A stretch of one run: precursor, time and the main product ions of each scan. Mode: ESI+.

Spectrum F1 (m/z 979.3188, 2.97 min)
MZ	RelativeIntensity
194.069	21
317.116	24
321.123	44
352.159	24
364.353	32
432.144	26
442.119	35
454.823	33
489.075	24
493.964	36
495.363	19
501.161	100
502.160	24
503.161	25
504.710	23
505.175	21
523.951	39
570.097	29
592.230	30
741.160	22
767.678	24
818.807	25
829.865	21
830.805	21
837.375	20
844.220	22
897.052	22
977.329	20

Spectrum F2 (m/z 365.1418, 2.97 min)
MZ	RelativeIntensity
119.089	57
137.055	57
167.064	44
196.890	44
204.133	71
214.170	51
216.984	30
223.134	66
233.144	25
250.115	100
264.114	54
265.118	36
266.072	30
267.274	80
302.120	84
306.001	23
323.832	49
329.823	30
329.964	25
342.172	41
350.160	69
359.253	57
363.078	52
363.153	34
363.191	54

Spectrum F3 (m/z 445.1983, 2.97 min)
MZ	RelativeIntensity
86.965	56
105.069	31
147.081	22
175.124	22
189.126	31
194.083	41
201.088	34
225.121	29
241.131	20
247.138	49
248.132	42
252.130	33
261.115	40
263.106	27
265.141	100
281.135	43
283.170	47
314.191	24
338.980	24
354.257	37
406.142	45
407.407	69
420.221	38
421.225	56
430.124	30
431.028	31
443.189	41
443.275	36

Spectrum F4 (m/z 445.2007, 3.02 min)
MZ	RelativeIntensity
77.964	40
139.132	5
161.096	33
179.801	11
180.078	36
190.096	29
201.133	27
229.105	21
233.025	30
235.124	45
247.089	33
247.138	20
265.147	100
265.208	11
277.105	23
279.116	27
280.135	34
288.055	28
324.025	37
378.661	36
383.163	26
391.200	23
394.118	39
442.177	14
443.157	28

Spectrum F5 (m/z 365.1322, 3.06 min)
MZ	RelativeIntensity
143.090	90
145.046	54
154.068	67
167.108	64
171.081	57
187.120	77
191.028	87
198.132	54
207.104	72
212.785	44
213.852	48
225.041	48
250.089	79
255.160	43
256.000	62
258.039	100
267.147	49
269.223	66
327.074	66
343.964	51
346.097	89
348.144	59
363.157	79
363.199	23

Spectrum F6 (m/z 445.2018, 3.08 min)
MZ	RelativeIntensity
102.067	23
132.109	21
133.070	27
137.055	24
155.083	27
159.071	20
172.095	27
181.108	23
183.115	24
199.109	19
201.127	19
217.118	32
229.153	32
235.133	19
247.127	20
259.173	20
264.969	18
265.105	21
265.142	100
266.148	44
267.167	17
337.198	20
351.058	32
371.066	20
371.243	29
419.209	15
426.252	21
430.293	18

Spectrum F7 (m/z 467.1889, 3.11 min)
MZ	RelativeIntensity
103.057	13
107.086	13
118.985	14
139.040	11
153.130	15
179.001	16
181.065	14
209.084	14
223.086	12
229.148	14
247.781	20
252.057	14
255.119	15
262.106	14
265.141	13
267.155	16
271.082	12
281.142	13
283.152	19
293.162	14
299.132	14
315.049	15
340.110	15
348.203	12
448.162	11
451.124	11
465.200	13
467.183	100

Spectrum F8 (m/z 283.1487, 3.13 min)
MZ	RelativeIntensity
97.065	22
99.055	33
109.064	33
125.099	34
128.062	22
135.114	23
152.059	10
161.096	28
167.142	24
176.158	37
200.975	11
207.136	20
231.092	29
233.126	15
236.836	11
245.066	24
247.133	19
257.998	36
263.132	21
265.142	100
269.083	21
277.069	22
281.096	26
281.136	71

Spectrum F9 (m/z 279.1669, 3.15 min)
MZ	RelativeIntensity
103.055	71
104.055	87
109.099	36
120.079	100
121.085	78
139.045	75
153.096	49
158.961	93
166.088	67
167.085	67
173.099	44
175.156	67
189.074	58
191.108	47
198.060	76
203.097	96
206.000	71
207.070	84
215.804	96
218.135	51
219.106	47
221.123	65
231.110	80
235.096	73
240.270	51
261.112	82
263.094	73
277.172	85

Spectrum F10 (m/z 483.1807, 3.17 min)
MZ	RelativeIntensity
125.090	10
137.061	13
144.079	9
153.131	12
162.088	12
163.037	14
181.055	9
203.043	9
203.080	12
229.276	9
231.076	12
241.147	11
258.983	13
265.131	14
267.147	10
281.132	10
283.091	13
283.148	19
327.136	15
356.193	9
379.134	13
394.170	10
414.678	15
442.198	9
447.484	9
449.258	9
481.266	16
483.187	100

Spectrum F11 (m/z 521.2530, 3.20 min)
MZ	RelativeIntensity
109.027	21
141.104	22
155.103	19
207.139	24
213.038	17
213.175	16
219.106	18
247.093	15
261.099	18
265.144	16
266.143	15
267.149	18
277.139	19
283.148	24
301.325	16
313.148	19
336.198	26
349.151	19
353.112	16
358.153	23
365.083	21
416.126	21
453.512	18
454.110	28
499.016	17
519.111	29
519.528	18
521.257	100

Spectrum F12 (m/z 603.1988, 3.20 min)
MZ	RelativeIntensity
260.090	29
265.102	27
266.135	41
267.167	28
287.128	27
300.148	27
304.155	35
315.064	36
325.170	31
354.198	29
363.142	32
366.194	29
379.158	28
441.136	32
460.170	32
469.193	34
473.206	34
479.148	29
483.077	36
492.678	31
497.221	29
500.943	29
519.156	28
561.226	29
567.946	41
599.026	37
600.356	38
603.200	100

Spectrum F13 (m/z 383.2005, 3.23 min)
MZ	RelativeIntensity
155.162	55
169.098	67
195.085	80
199.075	38
201.091	48
210.045	68
211.106	82
219.074	53
221.081	77
236.031	59
240.122	64
246.039	86
265.102	76
300.345	48
303.055	36
328.058	35
331.209	55
340.213	76
345.165	55
346.075	48
353.067	67
355.161	71
358.206	47
365.159	100
365.193	39
381.137	71
381.194	53

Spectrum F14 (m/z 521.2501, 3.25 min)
MZ	RelativeIntensity
103.055	20
127.035	20
169.092	19
182.093	27
219.111	30
266.747	25
267.089	21
273.071	19
277.085	29
279.090	26
283.168	20
296.004	20
309.121	20
323.191	20
328.184	23
337.096	19
347.120	21
395.131	22
410.207	22
432.173	26
447.075	23
480.473	53
499.785	28
503.317	37
516.203	30
519.111	30
519.154	21
521.255	100

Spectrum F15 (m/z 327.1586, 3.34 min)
MZ	RelativeIntensity
111.077	25
113.060	29
121.107	28
129.055	21
137.060	24
138.094	26
147.076	29
151.069	24
152.108	31
163.085	24
187.134	21
195.138	28
201.099	27
205.147	31
210.077	26
228.172	25
252.124	22
258.068	22
263.093	29
263.126	24
285.274	100
295.186	26
296.097	32
309.114	25
311.081	40
311.200	23
325.150	22
325.198	23

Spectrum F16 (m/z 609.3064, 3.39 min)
MZ	RelativeIntensity
116.070	22
235.102	29
268.163	25
281.137	20
303.055	23
307.157	24
309.159	23
311.199	31
322.175	30
323.137	22
339.185	26
346.089	24
351.177	31
363.179	25
365.134	39
365.183	26
367.216	24
379.099	20
397.195	24
409.232	21
447.133	21
482.162	21
507.153	30
556.228	22
592.345	27
600.677	22
607.359	25
609.308	100

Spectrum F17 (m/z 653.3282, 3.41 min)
MZ	RelativeIntensity
153.111	18
181.049	23
201.130	15
252.956	13
267.160	12
273.025	15
295.145	15
308.135	13
321.144	21
339.141	15
339.174	12
351.209	12
368.174	14
368.235	14
379.169	14
397.104	12
408.170	14
414.889	13
425.217	14
426.238	15
427.222	12
497.279	12
501.531	20
537.657	12
544.222	12
606.683	14
650.406	12
653.333	100

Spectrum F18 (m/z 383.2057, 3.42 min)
MZ	RelativeIntensity
78.953	14
132.966	14
135.077	20
177.089	13
181.066	24
193.113	21
203.111	14
205.090	20
225.107	16
237.115	18
240.131	22
263.129	22
264.872	19
265.157	16
295.135	25
306.091	23
313.060	20
316.167	18
335.187	14
345.172	21
347.194	19
349.155	19
351.229	19
363.180	19
363.844	13
381.188	47
381.236	33
383.205	100

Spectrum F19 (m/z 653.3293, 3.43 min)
MZ	RelativeIntensity
97.030	6
151.040	7
161.106	5
181.042	7
279.114	5
281.129	5
295.132	7
304.117	6
307.154	7
308.154	7
313.092	7
321.112	6
325.198	5
326.258	6
355.213	5
367.181	5
369.233	6
382.195	5
399.014	5
463.048	7
536.809	5
598.660	7
615.382	6
625.296	6
644.873	6
650.343	6
651.580	7
653.331	100

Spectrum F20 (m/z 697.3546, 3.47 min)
MZ	RelativeIntensity
109.035	42
127.039	40
139.036	39
145.005	49
251.975	39
281.132	44
326.117	40
336.113	42
351.158	39
355.213	44
356.167	54
367.154	41
371.162	38
375.068	47
379.142	39
381.193	57
413.220	37
425.118	40
445.154	38
445.683	54
447.921	41
453.211	42
466.218	45
467.129	47
589.854	43
620.234	46
664.226	40
697.362	100

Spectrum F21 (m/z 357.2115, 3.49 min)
MZ	RelativeIntensity
94.962	20
143.094	28
163.108	19
164.073	21
173.804	21
201.076	18
202.098	23
203.108	24
218.102	25
227.138	19
227.175	19
229.177	20
237.072	21
244.991	20
247.982	21
250.157	38
260.080	22
261.131	25
286.066	23
309.093	27
319.199	23
323.144	19
339.163	24
349.180	28
355.159	22
355.254	19
355.284	20
357.211	100

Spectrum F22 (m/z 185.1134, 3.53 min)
MZ	RelativeIntensity
94.036	8
96.046	10
97.971	9
100.952	6
118.946	13
125.095	9
125.877	12
125.965	10
141.120	5
145.101	11
154.073	10
159.961	4
165.102	10
167.105	11
167.144	12
176.068	11
183.101	8
185.116	100

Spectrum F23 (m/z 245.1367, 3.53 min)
MZ	RelativeIntensity
97.991	21
106.965	36
109.097	33
111.120	30
125.097	25
135.054	20
143.102	19
150.099	27
156.051	22
161.099	19
165.125	22
171.103	46
183.144	23
185.113	14
189.111	23
193.119	18
197.120	25
200.136	28
201.003	17
205.085	28
207.096	15
211.134	15
214.077	24
227.128	25
228.097	22
229.039	21
229.114	24
245.135	100

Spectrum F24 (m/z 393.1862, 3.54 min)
MZ	RelativeIntensity
114.074	10
150.090	7
160.092	8
167.075	7
177.076	9
183.031	8
191.094	7
193.058	8
195.060	9
206.226	9
207.041	9
217.109	7
229.102	7
233.077	9
236.102	8
264.130	7
281.132	7
291.090	8
301.160	7
320.699	9
329.653	12
347.201	11
359.216	8
368.663	8
378.197	11
382.144	7
387.066	7
393.189	100

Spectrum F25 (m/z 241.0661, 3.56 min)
MZ	RelativeIntensity
96.081	29
99.049	28
113.062	39
119.089	33
132.038	26
149.050	38
156.887	34
177.020	34
181.049	16
195.090	21
200.927	46
204.159	43
205.084	33
205.115	29
212.075	44
221.060	38
223.131	39
239.125	34
241.065	100

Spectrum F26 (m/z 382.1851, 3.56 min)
MZ	RelativeIntensity
129.052	18
133.088	20
138.019	19
165.089	21
183.105	21
208.140	24
217.107	20
218.835	19
241.134	31
248.136	49
249.141	21
250.140	20
264.098	25
273.989	18
289.090	20
296.158	20
319.100	18
349.084	24
358.107	19
364.193	18
364.254	20
365.162	20
365.194	28
371.203	25
371.686	20
380.176	49
380.212	21
382.186	100

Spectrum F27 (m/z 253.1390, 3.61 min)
MZ	RelativeIntensity
95.087	45
96.007	18
109.064	22
125.090	19
133.028	27
135.056	31
141.059	29
141.094	30
141.125	23
145.092	21
151.079	29
152.113	23
155.108	20
167.098	21
179.105	23
189.132	25
191.154	28
195.132	25
208.033	23
211.096	24
216.094	24
217.192	18
234.169	19
235.133	19
236.172	24
245.091	26
251.128	41
253.141	100

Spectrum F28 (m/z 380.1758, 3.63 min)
MZ	RelativeIntensity
95.980	30
123.040	39
133.102	35
144.134	39
150.068	29
165.087	36
166.088	42
167.075	36
171.073	28
175.084	26
182.077	32
188.101	37
197.771	27
209.080	33
211.095	33
219.141	34
227.064	30
231.137	35
240.795	33
242.106	33
248.140	100
249.134	27
265.112	38
286.093	29
296.104	36
325.162	30
365.205	30
378.201	32

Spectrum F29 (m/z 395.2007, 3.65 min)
MZ	RelativeIntensity
117.076	14
155.204	13
161.013	18
162.063	12
169.100	11
193.161	11
221.150	16
257.794	18
258.840	11
261.102	13
261.164	11
263.084	14
265.157	14
295.898	11
297.242	11
300.138	15
309.062	13
326.118	16
334.772	11
341.091	11
352.141	11
361.207	13
365.110	14
366.210	16
367.357	12
375.196	12
391.705	13
395.205	100

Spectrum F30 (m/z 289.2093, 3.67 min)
MZ	RelativeIntensity
107.049	6
109.983	6
121.098	6
126.909	6
127.073	7
137.125	6
152.116	7
163.118	13
170.154	100
171.154	20
178.975	5
181.087	6
216.117	8
217.125	6
219.035	6
219.077	5
221.025	6
223.161	7
228.055	7
245.144	5
245.727	9
248.911	7
253.146	5
260.164	9
265.083	5
273.108	6
284.181	6
289.212	30

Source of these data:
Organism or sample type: Homo sapiens
Acquired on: maXis
Preparation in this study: Moist swabs (50% ethanol), extracted in ethanol-water (1:1); reverse-phase C18 LC, ESI positive, Bruker maXis Impact MS/MS.
Study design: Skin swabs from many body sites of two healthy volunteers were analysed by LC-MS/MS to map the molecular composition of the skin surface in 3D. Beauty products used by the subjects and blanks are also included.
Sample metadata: material: skin swab; clinical group: healthy; extract: ethanol-water (1:1); method: electrospray ionization (positive), C18 reverse phase, maXis Impact
Dataset: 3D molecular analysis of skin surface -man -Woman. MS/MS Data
